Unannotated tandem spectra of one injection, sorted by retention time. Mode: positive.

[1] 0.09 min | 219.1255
strong (>30%): 98.971 159.025
medium (5-30%): 158.989 54.985

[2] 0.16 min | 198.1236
strong (>30%): 114.025 156.070
medium (5-30%): 127.081 85.037 96.990 156.106 139.083 139.034 78.982 88.108 113.035 138.055 115.081 97.035
weak (<5%): 84.077 181.078 98.972

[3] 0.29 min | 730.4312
strong (>30%): 724.714 133.080 726.795 726.995 723.389 719.038 89.056 177.103 727.195 725.049 723.589 721.871 719.984 723.789
medium (5-30%): 719.371 713.362 720.184 415.236

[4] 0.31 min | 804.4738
strong (>30%): 795.974
medium (5-30%): 787.461 133.086 177.111 371.228 89.060 327.201 415.254 459.280 283.175 796.476 503.306
weak (<5%): 463.254 419.228 221.137 375.200 507.281

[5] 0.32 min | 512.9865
strong (>30%): 507.290 133.080 495.939 89.057 177.105
medium (5-30%): 415.236 501.950 371.212 459.261 283.164 327.189 503.285 239.139 496.274 195.114 221.129 87.041 375.188

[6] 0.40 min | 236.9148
strong (>30%): 138.933 136.935

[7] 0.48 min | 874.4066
strong (>30%): 825.422 874.418
medium (5-30%): 425.134 488.185 844.411 844.389 488.097 822.384 487.220
weak (<5%): 856.334 426.139 812.461

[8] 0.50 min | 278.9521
strong (>30%): 98.976 159.032 158.996
medium (5-30%): 219.091 219.054 201.047 149.023 278.956

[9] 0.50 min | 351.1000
strong (>30%): 351.100
weak (<5%): 181.079 252.915 333.214 315.210 291.039 88.112 333.249 316.197 287.195 268.985 269.001 141.051 136.941

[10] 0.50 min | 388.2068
strong (>30%): 105.070 106.073
medium (5-30%): 121.065 122.068 268.127 370.177
weak (<5%): 129.055 371.318 282.100

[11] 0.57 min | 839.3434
strong (>30%): 453.167
medium (5-30%): 425.136 839.340

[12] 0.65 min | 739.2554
strong (>30%): 425.135
medium (5-30%): 730.446
weak (<5%): 353.077

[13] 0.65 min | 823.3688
strong (>30%): 437.193 823.369
medium (5-30%): 409.161

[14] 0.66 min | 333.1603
strong (>30%): 150.063 149.059
medium (5-30%): 316.127 105.034 106.037

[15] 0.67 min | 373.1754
strong (>30%): 59.063 373.177
weak (<5%): 356.106

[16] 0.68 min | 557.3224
strong (>30%): 143.117 551.676
medium (5-30%): 371.229 133.086 372.232 437.208 545.999 177.112 239.151 363.128 89.060 415.257 497.202 540.438 497.163 545.654 545.674 143.158

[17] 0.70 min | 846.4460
strong (>30%): 415.212 432.238 846.443
medium (5-30%): 119.085 281.138

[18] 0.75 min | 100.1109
strong (>30%): 55.057 100.113 83.087
weak (<5%): 58.068 53.042

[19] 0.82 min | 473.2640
strong (>30%): 473.264
medium (5-30%): 59.063
weak (<5%): 413.253 455.334 413.183 413.204 437.331

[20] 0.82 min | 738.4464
strong (>30%): 738.447 729.931
medium (5-30%): 721.427
weak (<5%): 133.086 283.176 177.112 736.096 507.282 89.060 678.266 327.199 419.233 239.150

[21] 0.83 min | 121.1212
strong (>30%): 61.068 121.125
medium (5-30%): 103.112 79.078 53.008

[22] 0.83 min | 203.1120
strong (>30%): 82.999 143.054 203.109 101.008
medium (5-30%): 161.098 143.018
weak (<5%): 161.066

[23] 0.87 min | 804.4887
strong (>30%): 804.493
medium (5-30%): 795.977 787.455 463.250 641.174 177.115
weak (<5%): 133.085 459.274 175.089 591.360 507.283 307.260 371.220 796.004 476.305 796.078 344.229 221.133

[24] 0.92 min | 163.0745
strong (>30%): 105.033 163.076 77.040
medium (5-30%): 117.074 51.027

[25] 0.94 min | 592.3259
strong (>30%): 592.325
medium (5-30%): 88.111 512.413 495.386 495.397
weak (<5%): 365.133 532.363 505.270 184.068 399.265 133.087 532.126 512.434

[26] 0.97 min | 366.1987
strong (>30%): 88.113 279.095
medium (5-30%): 331.261 349.272 348.296 201.045 349.290 330.263 282.178 223.117 127.081 306.155
weak (<5%): 246.095 348.279 151.114 324.208 196.112 265.128

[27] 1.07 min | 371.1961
strong (>30%): 371.195 59.062
medium (5-30%): 268.260 275.273 353.311 224.134 129.052 336.312 310.986
weak (<5%): 101.059 88.109 289.179 259.193 111.039

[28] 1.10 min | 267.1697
strong (>30%): 98.984 267.173 155.045
medium (5-30%): 211.107 146.921
weak (<5%): 80.973

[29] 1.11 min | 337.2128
strong (>30%): 337.214 59.063
medium (5-30%): 216.951 279.098

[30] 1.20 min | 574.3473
strong (>30%): 574.348
medium (5-30%): 515.282 566.321 507.264 279.157 149.024 343.203
weak (<5%): 391.276 205.090 104.106 203.012 556.313 557.357 547.217 184.073 315.182 531.244 296.254

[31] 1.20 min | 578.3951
strong (>30%): 520.339
medium (5-30%): 184.072 578.392 502.326

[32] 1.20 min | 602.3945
strong (>30%): 544.339
medium (5-30%): 184.073 602.391 526.329

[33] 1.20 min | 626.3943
strong (>30%): 568.338
medium (5-30%): 626.392 184.072
weak (<5%): 550.326

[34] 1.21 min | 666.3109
strong (>30%): 666.303
medium (5-30%): 606.283 550.257 367.196 184.072
weak (<5%): 520.337 547.213 104.108 503.174 584.302 542.321 604.273 503.212 503.192 501.170

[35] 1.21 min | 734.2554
strong (>30%): 616.173
medium (5-30%): 674.231

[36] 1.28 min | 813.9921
strong (>30%): 542.324 566.323 813.988
medium (5-30%): 483.251 507.252 558.293

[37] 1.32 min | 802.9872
strong (>30%): 542.321 802.988 566.323 520.339 544.340
medium (5-30%): 543.324 483.249 184.073 104.108
weak (<5%): 484.245 507.255 502.330

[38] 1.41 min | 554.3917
strong (>30%): 496.341 184.073
medium (5-30%): 554.393
weak (<5%): 478.329

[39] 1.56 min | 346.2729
strong (>30%): 346.277 329.006
medium (5-30%): 98.984 252.999 174.992 284.020 251.002 302.032 311.271
weak (<5%): 176.989 115.122 258.034 214.056 329.092 196.043 329.247 329.267 145.103

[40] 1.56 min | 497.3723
strong (>30%): 184.073 479.334 185.077
medium (5-30%): 104.108 314.279 125.000 105.111 86.098
weak (<5%): 420.259 495.764

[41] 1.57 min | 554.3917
strong (>30%): 496.341
medium (5-30%): 184.074 554.395 478.329

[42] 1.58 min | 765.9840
strong (>30%): 518.322 765.986
medium (5-30%): 459.247

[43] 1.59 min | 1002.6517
strong (>30%): 1002.658
medium (5-30%): 991.668 496.341
weak (<5%): 518.323 999.447 510.356 459.241 999.684

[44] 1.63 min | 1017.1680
strong (>30%): 1017.169
weak (<5%): 496.340 522.360 518.320 1015.658 1014.665 1013.666 520.330 519.329 992.674 993.675 184.075 104.108 510.362 534.294 769.501 497.339 460.255

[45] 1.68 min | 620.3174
strong (>30%): 620.324
medium (5-30%): 560.302 504.278
weak (<5%): 457.202 184.073 104.107 501.230 321.210 445.201 162.947 441.204 236.983

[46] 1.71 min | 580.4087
strong (>30%): 522.356
medium (5-30%): 580.409 184.073 504.346

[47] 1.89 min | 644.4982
strong (>30%): 644.496
medium (5-30%): 459.281 584.280 585.320
weak (<5%): 461.323 133.085 177.112 532.329 608.324 627.459 89.059 606.265 608.263 221.138 627.483 371.221 570.364 584.468

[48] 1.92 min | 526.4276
strong (>30%): 526.433 327.203
medium (5-30%): 509.413 133.086 466.334 89.062 184.073
weak (<5%): 177.111 519.328 508.353 423.235 88.112 221.133 239.156

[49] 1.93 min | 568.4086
strong (>30%): 510.357
medium (5-30%): 568.410 184.074 492.347

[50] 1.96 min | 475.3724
strong (>30%): 475.374 363.173
medium (5-30%): 419.236 59.063 251.047 307.111 415.341 355.236 295.196
weak (<5%): 457.319 457.365 440.312 397.320 392.198 256.967 417.238 184.076 319.198

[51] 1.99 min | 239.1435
strong (>30%): 239.142
medium (5-30%): 197.093 163.076 127.051 170.077 105.034 155.043 128.033 169.104
weak (<5%): 84.085 197.137 110.023 152.072 127.084 197.149 155.098 138.015 59.052

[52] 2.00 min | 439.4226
strong (>30%): 439.427 88.112 319.197
medium (5-30%): 267.289 379.287 422.349 379.210 239.149 352.324 240.153 421.291
weak (<5%): 285.297 422.369 340.174 59.060

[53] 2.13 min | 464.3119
strong (>30%): 464.315
medium (5-30%): 292.297 310.313 446.306 224.063 282.055
weak (<5%): 447.343 223.062 356.072 281.055 207.030 390.271 404.193 419.309 372.093 208.038 88.114 74.099

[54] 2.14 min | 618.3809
strong (>30%): 618.376
medium (5-30%): 88.113 558.443
weak (<5%): 557.440 454.224 558.280 576.464 536.186 453.209 559.154 583.474 546.361 600.458

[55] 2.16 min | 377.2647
strong (>30%): 377.267
medium (5-30%): 256.964
weak (<5%): 317.186 317.023 317.202 98.974

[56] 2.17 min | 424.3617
strong (>30%): 424.364 239.150 407.344
medium (5-30%): 133.086 89.059 323.235 407.251 364.231 389.276 195.121
weak (<5%): 177.111

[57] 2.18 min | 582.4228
strong (>30%): 524.373 184.073
medium (5-30%): 582.427

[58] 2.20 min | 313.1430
strong (>30%): 295.193 149.023 91.055 205.084
medium (5-30%): 239.072
weak (<5%): 65.040

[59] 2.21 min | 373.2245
strong (>30%): 264.242 295.191 338.275 356.123 356.285
medium (5-30%): 274.200 263.241 246.227 355.208 246.237 59.062 332.191 81.075 135.113 284.266 67.058 81.066 315.172

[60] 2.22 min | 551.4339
strong (>30%): 295.194 551.435
medium (5-30%): 184.072 491.166 431.138
weak (<5%): 185.075

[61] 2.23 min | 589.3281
strong (>30%): 589.330
medium (5-30%): 59.063 487.280
weak (<5%): 547.345 546.359 529.222 531.366 469.298 469.168 531.356 529.285 545.255 530.271 485.107

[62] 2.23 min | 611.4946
strong (>30%): 524.372 551.435 295.194
medium (5-30%): 184.072 506.362

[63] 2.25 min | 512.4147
strong (>30%): 512.417 327.202
medium (5-30%): 133.087 495.382
weak (<5%): 89.061 185.078 283.171 186.078 494.353 309.182 177.122 449.372 221.141

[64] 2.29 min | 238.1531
strong (>30%): 238.153 196.147 84.079 221.159
medium (5-30%): 154.098 155.077 196.113 154.056 193.160 196.172 112.051 154.026 88.114 137.033 169.097 155.116 59.060
weak (<5%): 95.025

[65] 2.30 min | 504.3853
strong (>30%): 504.391
medium (5-30%): 461.265 381.294 443.259 341.302 461.280
weak (<5%): 469.366 120.967 407.331 324.219 441.316 487.284

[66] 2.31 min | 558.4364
strong (>30%): 558.441
medium (5-30%): 100.113
weak (<5%): 524.375 373.228 372.229 541.406 547.377 488.298 525.369 83.088 541.347 541.318 546.344

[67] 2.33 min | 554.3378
strong (>30%): 554.335 546.356
medium (5-30%): 496.350 494.176 104.108 487.287 203.011 496.319 496.379 184.078 262.082 506.272
weak (<5%): 496.398 487.267 399.017 398.022 371.098 184.068

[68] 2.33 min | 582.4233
strong (>30%): 524.372
medium (5-30%): 582.426 184.074 506.362

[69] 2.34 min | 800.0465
strong (>30%): 546.356 800.052
medium (5-30%): 530.380 487.285 471.307 104.106

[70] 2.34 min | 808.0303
strong (>30%): 546.355
medium (5-30%): 808.034 487.280

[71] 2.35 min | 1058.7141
strong (>30%): 1058.722
medium (5-30%): 1047.736
weak (<5%): 524.371 546.356 797.042

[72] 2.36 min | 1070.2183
strong (>30%): 1070.221 546.354
medium (5-30%): 487.280 547.357

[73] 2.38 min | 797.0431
strong (>30%): 546.353 524.372 797.039
medium (5-30%): 487.280 506.360
weak (<5%): 184.073

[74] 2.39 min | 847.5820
strong (>30%): 847.577 546.354
medium (5-30%): 487.279 816.524 547.352 763.461 104.107
weak (<5%): 524.376 706.450

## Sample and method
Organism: Rattus norvegicus
Study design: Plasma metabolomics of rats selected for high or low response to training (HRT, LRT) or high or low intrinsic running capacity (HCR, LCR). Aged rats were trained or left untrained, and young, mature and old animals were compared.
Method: RP LC-QTOF
Material: plasma
Project: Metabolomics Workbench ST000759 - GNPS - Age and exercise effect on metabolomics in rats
